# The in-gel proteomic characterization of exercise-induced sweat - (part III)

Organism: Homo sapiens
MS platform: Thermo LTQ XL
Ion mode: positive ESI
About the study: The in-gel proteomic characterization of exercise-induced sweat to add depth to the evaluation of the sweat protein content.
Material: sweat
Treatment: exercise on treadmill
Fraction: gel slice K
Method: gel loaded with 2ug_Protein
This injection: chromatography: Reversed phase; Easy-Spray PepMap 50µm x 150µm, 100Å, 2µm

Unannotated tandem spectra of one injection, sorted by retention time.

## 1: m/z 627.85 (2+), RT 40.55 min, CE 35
247.12	23
375.39	58
463.94	22
488.47	19
507.20	18
545.48	18
601.53	22
609.09	29
618.88	35
730.53	37
749.44	14
767.41	18
843.59	13
862.37	43
880.54	76
944.68	47
1008.55	100
1107.84	66

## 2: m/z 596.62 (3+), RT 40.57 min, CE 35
324.26	3
395.24	5
423.09	16
510.44	5
515.48	100
550.97	9
578.28	11
579.13	4
584.82	9
630.98	22
674.42	56
675.08	14
724.07	6
772.50	10
773.16	6

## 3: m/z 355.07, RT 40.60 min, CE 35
267.05	100
284.94	18
337.14	5
339.11	4

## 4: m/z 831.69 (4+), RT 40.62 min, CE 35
596.66	22
710.98	16
758.63	50
759.67	23
773.14	42
780.35	21
813.69	37
814.58	25
816.75	27
818.41	100
882.04	21
1001.28	21
1001.91	59
1009.04	24
1058.27	30
1069.04	23
1109.00	19
1284.16	32

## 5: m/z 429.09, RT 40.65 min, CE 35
318.98	5
341.11	100
358.13	4
358.77	8
410.55	5
411.24	4

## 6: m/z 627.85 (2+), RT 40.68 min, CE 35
247.19	25
375.41	56
463.82	30
488.37	26
507.28	21
545.35	15
601.47	20
609.25	35
610.18	28
619.09	47
730.65	42
749.42	24
767.52	26
862.57	43
880.50	100
944.70	38
1008.66	81
1107.69	92

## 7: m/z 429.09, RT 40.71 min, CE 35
318.90	5
341.05	100
358.68	13
410.30	3
411.10	8

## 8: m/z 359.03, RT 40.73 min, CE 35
212.13	5
245.08	4
246.21	6
268.12	4
269.12	12
270.10	16
271.12	6
286.47	4
299.08	3
315.15	4
327.00	8
340.98	100
342.13	9
358.95	4

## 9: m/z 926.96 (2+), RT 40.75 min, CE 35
724.30	10
772.88	23
781.72	13
840.27	26
841.24	21
854.40	41
855.18	14
863.10	100
863.88	98
896.74	27
903.01	10
905.40	43
906.21	18
909.32	24
910.30	19
912.37	22
918.41	19
1075.56	10

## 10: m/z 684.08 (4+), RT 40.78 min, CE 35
276.11	8
596.07	9
624.41	10
666.31	22
667.38	16
674.69	12
675.62	8
716.31	12
717.03	8
754.05	14
772.57	12
773.25	15
777.98	37
783.29	15
814.49	29
815.21	16
820.17	31
820.85	100

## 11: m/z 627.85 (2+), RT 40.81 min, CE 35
247.16	38
375.27	70
463.89	29
488.45	25
505.05	15
563.85	16
601.60	30
609.30	44
610.27	32
619.01	77
730.41	44
767.51	24
843.75	18
862.60	40
880.42	78
944.69	52
1008.52	94
1107.74	100

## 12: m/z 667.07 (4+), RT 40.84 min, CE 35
490.51	20
561.37	31
602.01	31
611.63	26
630.36	28
648.39	38
649.35	34
657.59	17
689.49	21
702.72	55
723.16	24
726.35	100
732.54	17
764.00	31
787.60	27
797.13	40
851.59	24
861.07	18

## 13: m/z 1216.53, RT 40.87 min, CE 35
350.24	17
462.81	22
491.16	61
606.20	100
611.39	70
753.40	41
994.38	15
1116.84	14
1134.32	18
1149.22	15
1158.70	34
1163.99	30
1169.31	19
1172.48	23
1194.36	22
1197.89	30
1198.76	70
1200.03	20

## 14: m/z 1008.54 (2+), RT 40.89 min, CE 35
758.58	26
780.08	15
836.88	97
845.56	27
932.65	67
933.71	23
942.47	20
951.42	100
971.64	37
972.60	17
991.23	31
1045.66	57
1046.71	17
1084.66	29
1085.69	14
1201.80	52
1202.86	29
1314.90	22

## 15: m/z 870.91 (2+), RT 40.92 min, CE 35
515.52	28
715.57	30
757.34	15
807.35	19
816.83	100
817.80	30
828.66	15
839.13	67
852.46	27
853.19	59
854.24	15
858.69	18
861.15	15
1040.64	17
1101.76	15
1106.68	16
1235.77	15
1336.86	36

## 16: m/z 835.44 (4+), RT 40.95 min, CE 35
379.91	17
758.64	68
759.81	48
765.74	78
780.38	51
803.30	52
817.92	18
820.42	19
822.44	100
855.35	22
932.67	24
951.46	26
1009.00	76
1045.85	19
1204.14	20
1282.50	17
1291.18	22
1291.86	21

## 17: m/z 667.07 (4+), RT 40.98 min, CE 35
262.20	16
490.37	22
561.43	22
602.01	22
611.59	20
630.46	32
635.53	22
648.35	56
649.25	56
657.36	19
702.65	56
723.11	22
726.33	100
763.85	28
796.86	27
851.41	18
852.12	21
1104.79	17

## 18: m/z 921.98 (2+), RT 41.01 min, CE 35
629.14	6
699.42	13
742.38	11
760.47	15
788.32	9
790.35	6
806.46	8
890.77	12
899.51	12
903.68	7
904.39	8
905.27	7
1037.04	7
1037.68	100
1038.68	30
1150.84	9
1352.88	23
1353.93	10

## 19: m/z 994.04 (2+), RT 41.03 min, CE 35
515.37	41
602.46	23
853.65	26
862.52	36
910.36	62
919.38	100
928.34	73
958.63	31
967.45	19
976.73	54
1185.74	21
1298.89	28
1385.84	64
1386.88	27
1454.87	44
1455.96	26
1472.91	78
1473.82	34

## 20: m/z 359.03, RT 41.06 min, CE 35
175.18	4
268.05	5
269.15	11
270.05	16
271.10	7
288.01	4
315.15	3
317.95	3
327.11	6
340.98	100
342.05	7
358.90	7

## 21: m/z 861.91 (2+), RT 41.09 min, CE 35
715.60	36
732.34	77
748.07	32
828.78	27
842.75	42
843.79	80
844.74	30
852.79	35
991.75	100
992.74	46
1106.79	33
1162.64	51
1336.90	22
1366.90	27
1442.37	23
1479.97	22
1496.97	47
1498.03	23

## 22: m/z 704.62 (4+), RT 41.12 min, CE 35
526.31	27
535.33	22
568.60	23
576.08	36
585.03	62
641.20	77
677.13	79
685.75	28
686.68	57
732.55	66
733.18	22
768.32	96
824.72	100
874.18	67
890.69	54
897.51	22
909.84	35
960.29	20

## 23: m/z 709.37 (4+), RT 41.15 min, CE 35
526.40	32
535.27	31
585.04	62
632.33	35
641.81	63
677.10	84
691.18	60
692.52	32
700.20	35
740.22	36
741.28	53
742.15	67
776.09	47
777.60	100
833.25	61
834.18	63
883.62	84
969.96	44

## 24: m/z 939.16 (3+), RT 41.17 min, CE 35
669.52	13
886.69	14
892.67	16
901.87	35
907.98	28
908.79	27
915.36	43
916.88	100
917.64	57
920.90	34
921.64	32
923.92	74
1074.99	19
1091.50	13
1168.71	17
1236.78	29
1237.75	13
1281.93	15

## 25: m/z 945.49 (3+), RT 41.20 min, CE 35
584.78	12
780.59	21
797.82	12
798.62	49
899.79	12
908.59	20
914.42	17
915.20	19
917.59	27
923.65	100
927.29	15
928.16	25
930.89	11
1083.83	15
1168.76	10
1245.91	16
1353.02	10
1451.95	10

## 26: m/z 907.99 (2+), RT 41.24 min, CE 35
560.23	6
571.38	4
629.29	4
647.40	6
665.47	4
673.38	5
699.59	6
742.42	13
743.42	3
760.42	28
761.46	4
778.46	10
1037.72	100
1038.79	31
1150.75	8
1237.77	5
1324.82	12
1325.94	4

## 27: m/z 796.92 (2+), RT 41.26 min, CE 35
357.33	31
470.56	9
599.96	9
679.02	7
682.55	11
750.71	8
760.53	19
778.34	54
779.01	15
779.65	22
785.07	13
787.82	11
834.01	9
909.28	9
1038.63	11
1123.53	33
1236.47	100
1313.89	17

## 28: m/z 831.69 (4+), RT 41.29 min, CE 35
379.86	25
597.05	28
605.76	29
758.51	63
759.58	40
760.46	34
773.10	53
814.10	41
816.58	41
818.67	95
944.41	36
1001.74	100
1002.43	66
1027.80	28
1058.71	71
1069.45	31
1109.12	26
1284.00	41

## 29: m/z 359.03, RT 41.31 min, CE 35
212.16	4
245.07	3
268.06	5
269.09	13
270.03	23
271.02	6
286.98	5
288.04	5
315.15	4
318.08	4
323.02	4
327.00	9
340.44	18
341.13	100
342.09	6
358.97	7

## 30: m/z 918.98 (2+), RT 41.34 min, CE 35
787.08	14
800.53	15
831.99	10
879.52	9
880.33	10
897.42	23
900.12	9
901.28	27
1037.70	12
1042.65	12
1059.68	100
1060.76	36
1259.73	21
1346.88	42
1347.90	29
1459.95	12
1527.94	10
1691.16	10

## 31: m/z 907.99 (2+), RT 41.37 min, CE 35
560.37	4
571.51	3
629.25	4
647.30	7
665.41	3
673.30	6
699.47	7
742.46	12
759.89	4
760.50	23
761.49	4
778.42	12
1037.66	100
1038.71	31
1150.72	7
1237.84	6
1324.78	12
1325.80	5

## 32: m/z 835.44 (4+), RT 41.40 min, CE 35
596.61	20
605.68	20
758.54	56
759.57	42
765.57	100
780.37	41
803.38	54
817.26	24
818.18	19
820.37	25
822.21	84
855.28	20
932.64	24
951.03	20
1008.68	32
1009.42	46
1045.67	20
1065.90	22

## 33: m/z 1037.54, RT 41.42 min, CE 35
571.46	34
614.40	24
664.30	35
683.51	13
699.65	54
711.57	25
716.40	23
728.47	36
809.56	13
810.49	56
873.66	20
874.50	40
891.52	61
909.72	20
1002.65	19
1018.94	16
1019.73	89
1020.74	100

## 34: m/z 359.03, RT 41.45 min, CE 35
268.13	5
269.27	13
270.13	18
271.17	8
286.99	3
299.13	3
300.30	3
315.14	4
327.12	9
330.86	5
339.03	4
340.97	100
342.06	6
359.03	4

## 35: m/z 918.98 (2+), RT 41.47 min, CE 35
378.25	18
730.71	18
787.29	33
800.54	21
897.20	27
901.05	16
901.87	19
904.34	14
1037.75	23
1042.78	16
1059.67	100
1060.73	61
1172.82	14
1259.81	16
1260.87	17
1346.81	57
1347.89	36
1528.92	16

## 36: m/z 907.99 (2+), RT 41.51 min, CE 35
560.21	6
571.41	4
629.31	4
647.38	5
665.37	4
673.25	5
699.49	7
742.47	11
760.40	27
761.42	4
778.46	10
890.55	4
1037.69	100
1038.67	28
1150.72	6
1237.77	6
1324.82	12
1325.83	4

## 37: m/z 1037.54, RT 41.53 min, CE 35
467.43	14
571.42	28
614.38	14
664.39	21
699.55	51
711.49	28
716.41	16
728.53	26
809.64	11
810.61	33
873.63	13
874.64	25
891.54	40
909.50	21
1002.67	11
1018.94	15
1019.73	66
1020.66	100

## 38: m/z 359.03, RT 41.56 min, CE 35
245.06	3
268.17	4
269.08	11
270.06	16
271.11	6
287.03	4
314.62	3
317.85	4
327.02	9
341.03	100
342.06	6
358.89	7

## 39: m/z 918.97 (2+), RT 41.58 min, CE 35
772.53	14
787.22	22
800.62	18
846.41	14
897.19	37
898.04	15
900.79	25
901.64	27
1037.64	24
1038.70	15
1059.72	100
1060.73	58
1172.79	17
1259.72	12
1260.73	12
1346.88	55
1347.86	36
1459.99	17

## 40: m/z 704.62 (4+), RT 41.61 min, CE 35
526.66	22
585.08	54
618.87	19
640.67	44
641.63	21
668.18	27
676.95	47
686.02	34
687.12	41
732.48	69
768.14	77
768.87	21
824.70	100
857.78	30
874.15	57
890.83	39
909.87	38
960.25	35

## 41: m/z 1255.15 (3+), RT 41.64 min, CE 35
657.30	14
749.37	8
880.53	10
881.44	11
1089.72	7
1107.72	31
1108.83	11
1236.91	10
1327.57	18
1335.64	10
1399.92	9
1408.54	24
1473.02	33
1481.21	10
1554.19	100
1591.19	10
1615.96	13
1736.62	29

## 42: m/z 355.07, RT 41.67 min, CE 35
267.05	100
284.90	16
337.11	4
338.98	5

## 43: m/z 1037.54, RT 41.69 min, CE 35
339.45	13
571.40	30
614.56	18
664.41	21
699.46	37
711.54	24
728.53	27
810.53	53
856.63	13
873.55	16
874.49	29
891.61	41
909.66	18
924.63	14
940.62	12
1002.68	13
1019.73	72
1020.62	100

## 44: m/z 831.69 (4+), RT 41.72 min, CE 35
596.72	23
605.43	22
653.76	28
758.53	62
759.70	39
760.46	21
773.30	58
780.80	26
798.65	39
813.68	29
814.50	35
816.85	32
818.21	44
818.96	100
881.96	28
1001.63	83
1002.37	56
1058.73	42

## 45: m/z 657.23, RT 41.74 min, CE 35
204.04	34
274.06	14
292.12	9
366.15	100
638.95	6

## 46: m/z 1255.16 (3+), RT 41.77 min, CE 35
749.33	12
862.48	16
1072.25	12
1089.67	20
1107.67	76
1108.73	43
1158.08	11
1236.76	16
1335.83	22
1408.67	35
1473.05	35
1481.16	17
1554.10	100
1615.79	49
1616.83	20
1617.74	16
1664.09	12
1736.90	19

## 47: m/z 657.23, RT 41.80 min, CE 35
203.98	33
274.12	11
292.06	12
366.07	100
639.16	4

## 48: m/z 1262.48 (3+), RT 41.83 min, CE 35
657.17	5
1165.75	9
1214.02	3
1338.74	26
1346.83	25
1411.09	5
1419.86	100
1483.84	3
1484.44	30
1492.33	15
1529.22	3
1565.20	94
1565.90	24
1602.49	26
1615.88	3
1674.97	4
1710.82	4
1747.88	31

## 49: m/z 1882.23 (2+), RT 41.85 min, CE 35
1055.36	8
1148.28	5
1197.99	15
1239.59	8
1335.32	6
1396.10	10
1408.53	12
1496.08	10
1553.96	11
1577.28	7
1580.17	6
1591.28	74
1615.97	54
1663.92	12
1726.14	7
1736.79	100
1761.95	66
1793.97	6

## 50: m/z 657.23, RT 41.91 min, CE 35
204.08	32
274.12	14
292.07	11
366.16	100
639.39	7

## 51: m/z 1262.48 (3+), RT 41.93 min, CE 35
657.21	4
1165.59	15
1338.91	22
1346.89	21
1419.99	100
1483.79	4
1484.51	23
1492.33	20
1529.24	3
1565.23	72
1565.88	25
1602.45	24
1710.57	4
1747.75	19
1748.45	10

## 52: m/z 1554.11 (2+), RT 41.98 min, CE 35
656.91	11
819.31	6
1153.08	16
1165.69	8
1226.35	6
1254.64	19
1307.17	7
1335.57	15
1336.36	9
1408.71	100
1412.85	10
1481.55	12
1615.83	87
1616.74	18
1761.84	87
1763.01	10
1818.84	7
1924.70	6

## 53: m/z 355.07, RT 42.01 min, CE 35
266.98	100
284.86	18
337.11	4
339.12	4

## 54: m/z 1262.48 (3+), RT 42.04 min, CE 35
657.25	5
1165.63	10
1227.56	3
1338.86	27
1346.65	14
1411.24	3
1419.87	86
1484.26	31
1492.29	14
1529.40	5
1564.90	4
1565.50	100
1602.36	20
1603.14	3
1674.73	6
1748.01	22
1762.08	3

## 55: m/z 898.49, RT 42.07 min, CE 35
507.11	9
586.35	10
636.27	23
654.30	19
669.41	5
721.47	5
722.46	5
731.38	10
739.46	9
749.36	100
767.44	78
777.53	5
798.50	14
799.61	7
862.43	10
869.56	5
879.75	6
880.57	19

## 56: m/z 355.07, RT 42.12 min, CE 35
267.01	100
284.99	18
337.11	3
339.21	4

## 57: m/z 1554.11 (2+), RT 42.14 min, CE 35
573.60	60
915.61	39
1022.71	28
1038.76	20
1041.11	32
1207.83	32
1239.10	20
1255.76	26
1294.24	27
1350.82	29
1408.92	52
1439.80	35
1481.08	100
1527.27	41
1615.78	54
1761.98	52
1881.01	35
1957.20	40

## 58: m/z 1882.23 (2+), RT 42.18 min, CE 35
657.04	13
657.67	14
690.44	10
1143.47	9
1254.28	16
1436.93	8
1491.70	10
1518.22	8
1519.82	8
1560.56	19
1579.71	11
1591.11	62
1615.90	88
1641.87	25
1736.80	90
1761.86	100
1818.99	18
1864.16	14

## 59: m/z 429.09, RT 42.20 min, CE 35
319.00	6
341.08	100
358.61	12
411.10	8

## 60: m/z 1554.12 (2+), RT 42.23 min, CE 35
657.14	37
812.76	47
869.00	35
1079.90	44
1248.31	40
1291.72	53
1373.82	43
1408.75	43
1480.93	62
1486.85	36
1518.17	45
1532.63	41
1537.23	40
1613.07	80
1613.77	37
1616.06	88
1762.01	100
1786.23	38

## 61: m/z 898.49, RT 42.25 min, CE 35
586.37	14
636.34	36
654.22	14
669.49	39
690.32	13
739.31	14
749.48	97
767.37	86
777.52	32
778.55	12
798.54	100
799.55	36
862.56	16
869.76	23
870.88	13
879.45	24
880.31	72
881.23	14

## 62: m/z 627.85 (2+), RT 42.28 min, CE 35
375.37	58
488.48	35
507.21	41
567.92	17
581.82	17
601.35	23
608.57	32
609.24	68
610.17	71
611.06	19
619.12	38
730.49	40
767.41	18
862.66	34
880.54	67
944.79	46
1008.64	100
1107.71	76

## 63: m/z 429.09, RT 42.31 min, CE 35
319.04	6
341.12	100
358.19	5
358.92	9
410.30	3
411.19	6

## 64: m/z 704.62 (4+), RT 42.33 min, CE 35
449.45	24
526.39	46
535.50	28
584.83	47
640.67	35
641.67	39
676.90	48
683.19	22
685.98	32
686.88	84
732.59	78
768.00	100
798.35	21
824.75	97
874.06	43
890.66	31
909.70	35
960.34	40

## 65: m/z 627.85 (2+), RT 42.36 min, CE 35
375.30	34
463.92	38
488.46	21
513.08	48
567.93	24
581.16	19
592.12	19
601.57	20
607.13	24
609.09	100
610.13	57
618.98	49
730.58	31
862.64	29
880.69	59
944.77	37
1008.51	49
1107.63	79

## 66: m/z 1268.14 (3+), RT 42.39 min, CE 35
1074.25	49
1122.63	12
1156.98	12
1171.40	100
1172.33	29
1250.51	10
1251.33	11
1347.49	49
1419.86	10
1428.04	99
1429.01	42
1492.27	31
1493.16	30
1500.53	15
1573.57	43
1574.40	71
1610.73	23
1756.47	24

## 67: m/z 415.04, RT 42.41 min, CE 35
326.96	100
344.24	4
344.87	11
396.34	5
397.13	11
399.11	4

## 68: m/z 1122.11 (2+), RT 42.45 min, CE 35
680.54	100
681.52	17
759.42	12
781.61	45
894.73	12
1090.52	11
1104.06	14
1284.93	29
1286.01	11
1398.03	14
1462.87	23
1484.93	38
1485.88	17
1545.71	21
1563.83	49
1565.00	28
1782.30	43
1783.28	15

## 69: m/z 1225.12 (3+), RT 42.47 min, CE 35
475.47	14
657.22	12
664.33	13
698.46	13
814.51	11
979.88	16
1090.51	13
1111.00	11
1271.90	18
1346.83	17
1411.49	13
1428.15	100
1436.29	15
1509.04	16
1554.21	13
1639.56	12
1662.75	16
1901.08	11

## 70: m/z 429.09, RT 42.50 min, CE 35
319.00	5
341.09	100
358.69	10
410.44	4
411.11	5

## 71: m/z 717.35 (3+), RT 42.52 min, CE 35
375.23	39
488.40	22
603.20	29
658.15	41
659.04	21
671.43	22
681.37	25
688.50	37
697.05	35
699.09	100
700.36	69
705.77	24
832.24	66
835.61	45
888.78	40
945.52	24
946.12	30
1003.08	38

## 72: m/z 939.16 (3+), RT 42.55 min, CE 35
585.12	41
641.73	34
669.52	36
765.46	38
893.32	62
916.82	93
917.57	82
920.89	100
921.63	54
1006.68	35
1074.70	47
1090.84	40
1168.79	46
1170.88	35
1237.06	86
1238.11	60
1352.81	49
1451.98	49

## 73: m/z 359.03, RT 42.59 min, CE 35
245.15	3
268.10	5
269.24	12
270.12	16
271.14	7
286.73	5
287.98	4
301.10	4
315.14	5
318.05	3
326.97	8
338.98	3
341.01	100
342.14	6
359.00	6

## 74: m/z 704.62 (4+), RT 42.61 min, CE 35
535.32	28
584.91	32
640.83	52
641.68	48
668.22	23
676.89	52
682.91	26
686.10	57
687.02	57
732.59	100
768.04	91
768.73	27
824.76	95
857.61	30
874.16	31
874.89	25
890.78	49
909.72	40
